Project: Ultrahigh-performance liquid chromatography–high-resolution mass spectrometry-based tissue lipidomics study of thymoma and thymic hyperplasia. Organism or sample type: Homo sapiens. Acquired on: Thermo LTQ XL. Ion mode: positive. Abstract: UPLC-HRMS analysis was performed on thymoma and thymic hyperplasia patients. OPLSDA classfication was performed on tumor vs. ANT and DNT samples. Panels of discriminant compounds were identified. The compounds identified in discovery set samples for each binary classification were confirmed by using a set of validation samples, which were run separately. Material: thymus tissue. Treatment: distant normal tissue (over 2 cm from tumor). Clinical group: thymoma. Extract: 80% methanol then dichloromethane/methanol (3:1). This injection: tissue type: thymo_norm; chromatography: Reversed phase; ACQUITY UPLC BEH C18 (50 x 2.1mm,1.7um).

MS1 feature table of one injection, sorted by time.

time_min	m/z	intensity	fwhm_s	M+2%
14.14	993.215	6.2e3	11	-
14.14	965.782	4.0e3	27	-
14.16	530.345	2.0e4	145	-
14.16	948.783	1.3e4	27	-
14.16	651.673	7.9e3	8	-
14.16	470.418	5.0e3	47	-
14.16	600.566	4.4e3	5	-
14.16	246.242	3.8e3	27	-
14.16	770.648	3.7e3	16	-
14.16	457.434	3.6e3	35	-
14.17	1108.768	4.0e4	8	25
14.17	692.616	2.9e4	8	11
14.17	1125.795	1.1e4	8	-
14.17	196.761	8.6e3	5	-
14.17	800.650	7.7e3	8	-
14.17	923.771	3.3e3	29	-
14.19	664.586	7.0e4	7	-
14.19	516.424	2.4e4	46	-
14.19	273.493	5.9e3	18	-
14.19	416.372	5.8e3	35	-
14.19	970.699	5.7e3	12	-
14.19	614.596	4.8e3	12	-
14.19	848.695	4.6e3	29	-
14.19	120.065	4.4e3	7	-
14.19	802.671	4.1e3	5	-
14.19	581.594	4.1e3	7	-
14.19	1132.728	3.9e3	7	-
14.19	1130.751	3.9e3	8	-
14.21	388.341	4.9e3	23	-
14.22	852.680	6.0e3	7	-
14.22	614.570	3.9e3	15	-
14.22	686.554	3.7e3	29	-
14.22	844.602	3.7e3	28	-
14.24	630.616	3.0e4	7	-
14.24	675.674	1.3e4	6	-
14.24	198.656	4.2e3	18	-
14.24	740.635	3.1e3	16	-
14.24	844.698	2.9e3	10	-
14.26	716.638	3.7e4	8	-
14.26	693.560	4.0e3	6	-
14.26	518.454	3.2e3	31	-
14.28	688.606	2.1e4	9	-
14.28	825.659	4.3e3	6	-
14.28	948.688	3.5e3	8	-
14.28	203.674	3.3e3	10	-
14.28	370.294	3.2e3	6	-
14.28	796.663	3.1e3	23	-
14.28	704.580	3.0e3	37	-
14.29	835.663	2.7e4	9	17
14.29	883.644	2.6e4	8	21
14.29	814.739	6.4e3	7	-
14.29	203.423	6.0e3	9	-
14.29	951.632	5.6e3	9	-
14.29	198.652	5.1e3	15	-
14.29	782.649	4.3e3	41	-
14.29	1017.625	3.6e3	4	-
14.31	972.732	1.6e4	8	26
14.31	732.587	8.7e3	9	-
14.31	429.392	4.4e3	8	-
14.31	280.263	3.8e3	11	-
14.31	949.688	3.4e3	6	-
14.31	326.268	3.2e3	25	-
14.33	790.630	5.1e4	8	16
14.33	813.650	2.1e4	8	-
14.33	813.765	1.0e4	10	-
14.34	816.645	4.7e4	10	15
14.34	787.635	3.2e4	8	-
14.34	787.738	2.2e4	8	-
14.34	787.613	1.9e4	8	-
14.34	196.758	1.1e4	20	-
14.34	813.753	1.0e4	10	-
14.34	787.784	7.8e3	8	-
14.34	618.323	4.1e3	5	-
14.34	966.128	3.8e3	8	-
14.36	799.645	7.2e3	6	-
14.36	628.598	4.7e3	9	-
14.36	489.397	3.3e3	11	-
14.36	569.568	3.0e3	19	-
14.38	809.648	5.1e4	9	11
14.38	857.629	4.0e4	9	14
14.38	691.669	3.0e4	8	-
14.38	639.638	1.5e4	7	-
14.38	628.549	1.1e4	72	-
14.38	788.733	1.1e4	9	-
14.38	196.920	9.5e3	9	-
14.38	925.615	7.7e3	9	-
14.38	842.660	5.5e3	22	-
14.38	918.735	4.2e3	49	-
14.39	839.696	1.8e4	8	13
14.39	788.753	8.3e3	6	-
14.39	198.650	7.0e3	17	-
14.39	738.621	5.4e3	89	-
14.39	794.579	5.0e3	66	-
14.39	812.653	4.9e3	11	-
14.39	197.170	4.2e3	10	-
14.41	946.715	2.6e4	7	21
14.41	196.756	1.1e4	8	-
14.41	494.564	8.1e3	50	-
14.41	787.582	7.2e3	7	-
14.41	787.573	6.4e3	8	-
14.41	787.804	4.9e3	10	-
14.41	580.600	4.6e3	9	-
14.41	338.341	4.1e3	60	-
14.41	788.547	4.1e3	10	-
14.41	789.649	4.0e3	6	-
14.41	300.201	3.8e3	11	-
14.41	825.619	3.8e3	8	-
14.41	926.672	3.1e3	6	-
14.42	604.601	9.3e3	9	58
14.42	614.596	4.9e3	21	-
14.42	642.575	3.7e3	7	-
14.42	122.080	3.3e3	12	-
14.42	191.085	3.1e3	37	-
14.44	665.653	5.2e4	6	8
14.44	273.493	7.5e3	26	-
14.44	602.585	5.8e3	9	-
14.44	962.762	5.6e3	36	-
14.44	425.361	4.4e3	47	-
14.44	649.657	4.2e3	11	-
14.44	659.625	3.7e3	29	-
14.44	152.070	3.7e3	58	-
14.44	312.016	2.9e3	25	-
14.46	523.598	8.1e3	37	-
14.46	198.647	7.7e3	21	-
14.46	814.660	5.7e3	9	-
14.46	495.567	3.0e3	29	-
14.47	924.741	4.5e4	6	28
14.47	896.709	3.4e4	6	17
14.47	504.512	5.4e3	15	-
14.47	429.380	4.1e3	14	-
14.47	540.532	3.9e3	39	-
14.47	996.892	3.2e3	7	-
14.49	544.455	2.1e4	52	-
14.49	780.669	9.1e3	19	-
14.49	632.606	7.9e3	22	-
14.49	238.094	7.9e3	100	-
14.49	944.751	6.9e3	27	-
14.49	904.660	4.3e3	8	-
14.49	808.663	4.2e3	54	-
14.49	781.637	3.0e3	23	-
14.51	464.372	3.5e3	37	-
14.52	698.253	5.3e4	11	25
14.52	972.782	1.0e4	33	-
14.52	223.148	6.5e3	37	-
14.52	654.601	3.6e3	6	-
14.54	752.637	7.8e3	22	-
14.54	626.569	5.5e3	11	-
14.54	240.180	4.9e3	35	-
14.54	239.149	3.9e3	35	-
14.54	991.832	3.7e3	15	-
14.54	843.664	3.2e3	18	-
14.54	652.585	3.1e3	6	-
14.56	810.679	2.3e4	8	-
14.56	956.789	1.4e4	14	-
14.56	800.613	7.3e3	8	-
14.56	778.653	7.0e3	18	-
14.56	777.777	5.7e3	10	-
14.56	780.632	4.7e3	39	-
14.56	906.257	3.4e3	38	-
14.56	283.018	3.0e3	18	-
14.57	708.611	4.9e4	6	10
14.57	774.599	3.7e4	8	12
14.57	680.580	3.6e4	6	-
14.57	654.564	1.0e4	14	-
14.57	658.622	6.8e3	43	-
14.57	769.671	4.4e3	18	-
14.57	194.060	4.0e3	49	-
14.57	994.825	3.8e3	15	-
14.57	180.080	3.5e3	16	-
14.59	806.684	9.3e3	15	-
14.59	682.596	8.5e3	11	-
14.59	988.777	8.1e3	14	-
14.59	218.138	5.0e3	23	-
14.59	198.642	3.9e3	43	-
14.59	1139.813	3.5e3	4	-
14.59	686.553	3.2e3	12	-
14.59	188.127	3.2e3	24	-
14.59	996.785	3.1e3	6	-
14.59	900.726	3.1e3	21	-
14.61	734.627	2.4e4	5	-
14.61	706.595	1.6e4	7	-
14.61	251.143	8.6e3	124	-
14.61	924.783	8.1e3	15	-
14.61	824.613	4.6e3	7	-
14.61	791.560	3.4e3	46	-
14.61	670.596	3.4e3	37	-
14.61	633.610	3.2e3	38	-
14.61	131.117	3.0e3	34	-
14.63	592.600	2.5e4	6	12
14.63	954.773	1.3e4	18	-
14.63	1122.785	1.0e4	7	38
14.63	952.814	8.3e3	14	-
14.63	673.538	7.0e3	28	-
14.63	637.658	6.7e3	6	-
14.63	638.653	6.2e3	9	-
14.63	990.826	5.9e3	12	-
14.63	962.798	4.8e3	13	-
14.63	832.698	4.1e3	42	-
14.63	719.599	3.9e3	28	-
14.63	829.719	3.1e3	4	-
14.63	1017.810	3.0e3	9	-
14.64	660.638	3.0e4	28	-
14.64	768.670	9.6e3	17	-
14.64	806.645	6.9e3	6	-
14.64	1072.796	5.5e3	17	-
14.64	1018.750	5.5e3	12	-
14.64	593.595	5.0e3	18	-
14.64	634.623	4.7e3	19	-
14.64	690.601	4.3e3	20	-
14.64	963.766	3.9e3	33	-
14.64	196.154	3.4e3	21	-
14.64	641.624	3.2e3	12	-
14.64	1015.798	3.1e3	23	-
14.64	122.080	3.0e3	11	-
14.66	794.685	4.6e4	12	12
14.66	522.595	2.7e4	25	-
14.66	572.486	1.4e4	26	-
14.66	532.543	1.1e4	9	-
14.66	740.637	8.4e3	26	-
14.66	966.794	8.0e3	26	-
14.66	609.626	7.0e3	11	-
14.66	1045.767	6.0e3	11	-
14.66	979.832	5.5e3	12	-
14.66	636.554	4.6e3	44	-
14.66	992.809	4.5e3	27	-
14.66	940.779	4.1e3	16	-
14.66	824.695	3.6e3	37	-
14.66	939.782	3.5e3	12	-
14.66	999.802	3.1e3	21	-
14.66	436.349	2.9e3	14	-
14.68	766.653	3.0e4	15	-
14.68	718.595	9.0e3	28	-
14.68	549.569	3.3e3	8	-
14.68	104.114	3.2e3	12	-
14.69	821.703	1.3e4	13	-
14.69	970.766	3.8e3	35	-
14.69	203.052	3.3e3	21	-
14.71	860.269	4.6e4	6	47
14.71	827.697	1.9e4	21	14
14.71	950.798	1.8e4	15	-
14.71	793.672	1.1e4	12	-
14.71	883.248	8.4e3	6	48
14.71	955.776	8.1e3	15	-
14.71	927.744	6.3e3	16	-
14.71	265.008	5.1e3	56	-
14.71	304.299	4.3e3	109	-
14.71	801.614	4.2e3	21	-
14.71	936.745	3.4e3	36	-
14.71	642.565	3.3e3	22	-
14.71	716.638	3.1e3	6	-
14.73	196.760	9.4e3	6	-
14.73	250.972	3.9e3	32	-
14.73	664.454	3.7e3	23	-
14.73	384.934	3.0e3	16	-
14.74	820.699	2.6e4	15	-
14.74	978.831	9.1e3	13	-
14.74	825.698	3.0e3	8	-
14.76	823.663	1.2e4	7	-
14.76	951.802	1.1e4	17	-
14.76	600.517	7.2e3	39	-
14.76	960.729	5.8e3	6	-
14.76	965.780	5.0e3	30	-
14.76	998.798	4.3e3	66	-
14.76	429.374	4.0e3	13	-
14.76	916.757	3.9e3	33	-
14.76	566.548	3.6e3	26	-
14.76	370.294	3.1e3	11	-
14.76	630.616	3.1e3	9	-
14.76	760.582	3.0e3	9	-
14.78	708.510	7.5e4	38	-
14.78	792.669	2.2e4	15	-
14.78	846.619	2.1e4	13	18
14.78	833.707	1.4e4	8	-
14.78	608.595	1.3e4	7	-
14.78	871.645	1.3e4	7	-
14.78	878.695	9.8e3	6	-
14.78	990.793	8.0e3	25	-
14.78	802.712	7.0e3	5	-
14.78	1044.764	6.5e3	16	-
14.78	218.138	5.7e3	72	-
14.78	894.736	4.2e3	16	-
14.78	1018.827	3.8e3	30	-
14.78	966.087	3.1e3	10	-
14.78	911.749	3.1e3	9	-
14.78	200.423	2.9e3	4	-
14.78	736.605	2.9e3	16	-
14.78	862.712	2.9e3	6	-
14.79	948.783	2.8e4	16	-
14.79	920.751	1.8e4	15	-
14.79	550.626	1.7e4	33	-
14.79	710.515	6.6e3	53	-
14.79	674.541	3.7e3	25	-
14.79	146.080	3.5e3	58	-
14.79	724.606	3.4e3	41	-
14.81	679.669	9.9e3	7	-
14.81	776.651	9.5e3	8	-
14.81	640.621	6.4e3	44	-
14.81	518.454	5.2e3	31	-
14.81	604.600	4.8e3	5	-
14.81	952.757	4.5e3	38	-
14.81	846.715	4.5e3	13	-
14.81	650.643	4.1e3	12	-
14.81	880.757	3.8e3	11	-
14.81	818.683	3.5e3	29	-
14.81	161.071	3.3e3	15	-
14.81	925.708	3.0e3	9	-
14.83	634.612	5.9e4	6	-
14.83	619.525	2.7e4	8	-
14.83	946.767	1.9e4	18	-
14.83	610.538	5.8e3	45	-
14.83	852.680	5.0e3	6	-
14.83	629.552	4.0e3	87	-
14.83	143.081	3.0e3	8	-
14.83	993.812	2.9e3	21	-
14.84	568.564	1.3e4	49	-
14.84	921.755	1.2e4	14	-
14.84	667.507	8.0e3	9	-
14.84	635.499	6.5e3	8	-
14.84	579.530	5.6e3	9	-
14.84	831.692	5.5e3	8	-
14.84	1014.793	3.8e3	33	-
14.84	732.610	3.6e3	34	-
14.84	618.615	3.4e3	7	-
14.84	759.221	3.2e3	37	-
14.86	666.601	5.0e4	6	-
14.86	974.798	2.8e4	17	-
14.86	694.632	1.5e4	7	-
14.86	876.726	9.7e3	10	-
14.86	736.540	7.2e3	22	-
14.86	1001.818	5.3e3	13	-
14.86	850.710	4.9e3	23	-
14.86	139.050	3.9e3	5	-
14.86	174.127	3.8e3	91	-
14.86	694.596	3.7e3	4	-
14.88	668.617	7.1e4	6	6
14.88	680.478	5.2e4	32	9
14.88	636.627	4.6e4	7	-
14.88	905.760	1.4e4	18	-
14.88	645.540	1.2e4	7	-
14.88	1016.808	5.3e3	10	-
14.88	261.065	4.5e3	37	-
14.88	693.522	4.5e3	6	-
14.88	174.112	3.6e3	16	-
14.88	755.655	3.5e3	12	-
14.88	998.305	3.3e3	11	-
14.88	661.514	3.2e3	4	-
14.88	733.617	3.0e3	11	-
14.90	656.580	2.6e4	23	-
14.90	854.697	9.7e3	8	-
14.90	907.696	4.0e3	5	-
14.90	996.306	3.9e3	8	-
14.90	112.075	3.5e3	25	-
14.90	117.102	3.2e3	15	-
14.91	102.129	6.3e3	8	-
14.91	822.678	4.0e3	35	-
14.91	909.713	3.4e3	17	-
14.93	930.774	6.9e4	13	-
14.93	1136.800	4.4e4	6	19
14.93	902.741	2.8e4	17	-
14.93	1153.826	1.2e4	6	-
14.93	663.450	8.3e3	15	-
14.93	662.643	7.9e3	9	-
14.93	705.720	6.1e3	6	-
14.93	490.423	5.6e3	17	-
14.93	1158.784	4.4e3	7	-
14.93	1017.813	4.1e3	10	-
14.93	764.572	3.6e3	31	-
14.93	118.122	3.5e3	41	-
14.93	962.786	3.3e3	10	-
14.93	1160.758	3.3e3	5	-
14.93	978.775	3.2e3	14	-
14.93	228.990	2.9e3	9	-
14.95	709.512	2.7e4	36	-
14.95	798.679	2.5e4	6	-
14.95	580.601	1.7e4	6	-
14.95	657.583	1.2e4	25	-
14.95	790.557	6.0e3	48	-
14.95	830.705	6.0e3	7	-
14.95	569.568	4.8e3	42	-
14.95	934.714	4.6e3	9	-
14.95	684.648	3.6e3	38	-
14.95	737.545	3.5e3	12	-
14.95	146.117	3.2e3	8	-
14.96	628.598	9.8e3	5	-
14.96	624.234	4.9e3	29	-
14.96	949.687	4.4e3	13	-
14.96	618.287	3.5e3	13	-
14.98	162.148	4.4e3	60	-
14.98	687.553	4.2e3	58	-
14.98	845.679	4.0e3	6	-
14.98	707.737	3.8e3	6	-
14.98	280.263	3.5e3	24	-
15.00	744.668	1.1e4	7	-
15.00	933.713	6.3e3	11	-
15.00	674.653	3.3e3	4	-
15.01	716.637	1.5e4	8	-
15.01	776.276	5.8e3	12	-
15.01	800.302	5.2e3	15	-
15.01	726.622	4.3e3	82	-
15.03	774.271	4.8e4	13	-
